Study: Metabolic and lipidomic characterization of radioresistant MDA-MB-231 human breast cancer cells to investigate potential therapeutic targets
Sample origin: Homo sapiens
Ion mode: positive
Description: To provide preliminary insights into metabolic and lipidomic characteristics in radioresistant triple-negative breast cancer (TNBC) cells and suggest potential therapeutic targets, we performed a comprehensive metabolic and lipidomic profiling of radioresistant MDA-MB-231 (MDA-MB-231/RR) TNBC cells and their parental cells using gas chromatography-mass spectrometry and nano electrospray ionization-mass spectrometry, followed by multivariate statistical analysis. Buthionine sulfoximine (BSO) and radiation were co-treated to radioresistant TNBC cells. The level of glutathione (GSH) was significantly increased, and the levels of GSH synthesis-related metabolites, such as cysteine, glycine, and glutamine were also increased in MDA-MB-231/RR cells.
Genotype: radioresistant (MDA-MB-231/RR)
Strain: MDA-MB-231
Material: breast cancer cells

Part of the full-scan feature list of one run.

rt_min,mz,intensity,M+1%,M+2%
0.75,687.0,2.0e4,-,-
0.75,614.8,1.9e4,-,-
0.76,532.1,3.7e4,49,-
0.76,820.4,3.2e4,-,-
0.76,703.5,2.5e4,-,-
0.76,985.2,2.5e4,-,-
0.76,812.4,2.4e4,-,-
0.76,1008.8,2.4e4,-,-
0.76,834.1,2.2e4,-,-
0.76,537.2,2.2e4,-,-
0.76,1033.6,1.9e4,-,-
0.76,764.3,1.9e4,-,-
0.76,1071.4,1.9e4,-,-
0.76,823.7,2.6e4,-,-
0.76,794.4,2.5e4,-,-
0.76,824.9,2.5e4,-,-
0.76,750.2,2.3e4,-,-
0.76,584.8,2.3e4,-,-
0.76,730.7,2.1e4,-,-
0.76,522.5,2.0e4,-,-
0.76,701.2,2.0e4,-,-
0.76,772.8,2.0e4,-,-
0.76,1043.7,1.9e4,-,-
0.76,1039.0,1.8e4,-,-
0.76,1037.7,1.8e4,-,-
0.76,724.4,1.8e4,-,-
0.76,895.0,2.9e4,-,-
0.76,596.0,2.7e4,55,-
0.76,685.2,2.7e4,-,-
0.76,746.9,2.4e4,-,-
0.76,592.2,2.2e4,-,-
0.76,586.2,2.1e4,-,-
0.76,831.8,2.7e4,-,-
0.76,772.6,2.6e4,65,-
0.76,809.6,2.1e4,-,-
0.76,1019.5,2.1e4,57,-
0.76,730.4,2.0e4,-,-
0.76,776.7,1.9e4,-,-
0.77,720.7,3.4e4,-,-
0.77,832.7,2.5e4,-,-
